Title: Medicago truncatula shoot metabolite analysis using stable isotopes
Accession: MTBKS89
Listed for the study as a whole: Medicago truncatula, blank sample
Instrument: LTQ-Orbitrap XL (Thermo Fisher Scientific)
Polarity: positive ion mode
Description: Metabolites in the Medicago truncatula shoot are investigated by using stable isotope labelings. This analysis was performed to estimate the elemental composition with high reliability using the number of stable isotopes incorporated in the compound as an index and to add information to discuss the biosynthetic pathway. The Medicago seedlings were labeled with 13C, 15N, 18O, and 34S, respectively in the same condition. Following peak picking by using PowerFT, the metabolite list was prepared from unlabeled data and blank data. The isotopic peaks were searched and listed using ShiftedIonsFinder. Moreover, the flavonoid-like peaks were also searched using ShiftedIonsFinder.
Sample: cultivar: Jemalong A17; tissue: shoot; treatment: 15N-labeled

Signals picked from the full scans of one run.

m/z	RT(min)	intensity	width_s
282.192	15.81	1.7e5	10
130.526	15.81	1.6e5	10
145.050	15.81	1.5e5	12
179.071	15.85	5.2e5	10
163.060	15.85	4.3e5	10
321.086	15.85	4.2e5	10
254.160	15.85	4.0e5	10
167.563	15.85	3.9e5	10
318.155	15.85	3.3e5	8
557.213	15.85	2.6e5	8
289.126	15.85	2.6e5	10
237.134	15.85	2.5e5	10
495.242	15.85	2.4e5	8
219.123	15.85	2.4e5	10
139.531	15.85	2.1e5	10
312.202	15.85	1.9e5	8
279.988	15.85	1.3e5	10
325.186	15.85	1.2e5	12
574.203	15.85	1.1e5	8
408.130	15.88	7.5e5	8
356.156	15.92	7.4e5	11
361.111	15.92	3.7e5	10
339.129	15.92	3.7e5	9
321.118	15.92	3.0e5	10
303.108	15.92	2.2e5	11
158.081	15.95	5.1e5	7
243.183	15.95	1.6e5	9
242.062	15.95	1.1e5	9
228.123	15.98	3.4e5	11
229.120	15.98	1.5e5	11
424.255	15.98	1.2e5	7
370.244	16.01	1.4e5	11
459.136	16.01	1.2e5	8
314.187	16.01	1.1e5	9
335.111	16.03	4.7e5	8
315.179	16.03	4.6e5	8
615.285	16.03	4.0e5	8
381.107	16.03	3.1e5	8
610.329	16.03	2.8e5	8
350.066	16.03	1.3e5	8
700.262	16.03	1.3e5	8
316.128	16.06	5.9e5	8
321.113	16.06	1.8e5	8
117.091	16.06	1.6e5	8
493.173	16.06	1.2e5	9
141.068	16.08	1.1e5	19
368.156	16.11	1.3e5	14
113.073	16.11	1.3e5	15
204.136	16.14	4.0e5	12
203.139	16.14	2.2e5	14
181.060	16.14	1.7e5	16
337.090	16.16	2.1e5	7
177.031	16.16	1.2e5	7
347.199	16.19	1.8e5	7
346.701	16.19	1.4e5	7
428.141	16.23	1.4e5	10
355.129	16.23	1.3e5	10
135.055	16.26	3.7e5	26
505.240	16.26	1.6e5	8
221.139	16.30	1.9e5	8
185.117	16.30	1.7e5	8
445.156	16.33	2.4e5	13
442.165	16.33	2.2e5	11
444.159	16.33	1.8e5	13
459.136	16.33	1.3e5	11
167.084	16.37	5.6e5	15
443.162	16.37	2.4e5	13
305.077	16.40	6.6e5	12
340.114	16.40	6.4e5	10
323.088	16.40	5.3e5	10
321.119	16.40	4.4e5	10
361.111	16.40	4.0e5	12
303.108	16.40	3.3e5	10
345.070	16.40	3.0e5	10
339.129	16.40	1.8e5	15
353.145	16.44	7.8e5	17
354.176	16.44	2.1e5	10
215.063	16.44	1.6e5	10
231.050	16.44	1.6e5	10
331.100	16.47	7.9e5	10
249.061	16.47	6.0e5	10
102.034	16.47	3.3e5	21
309.119	16.47	2.6e5	10
203.555	16.47	1.5e5	10
145.050	16.47	1.3e5	15
194.550	16.47	1.2e5	10
375.127	16.58	2.9e5	19
370.171	16.61	3.2e5	11
291.083	16.61	1.9e5	11
335.134	16.61	1.6e5	19
284.207	16.65	5.6e5	9
135.055	16.65	3.7e5	53
336.093	16.65	3.5e5	11
436.343	16.65	3.2e5	84
239.149	16.65	2.5e5	9
319.066	16.65	2.1e5	11
256.176	16.65	1.7e5	9
341.048	16.65	1.3e5	11
184.003	16.65	1.2e5	64
261.131	16.65	1.2e5	9
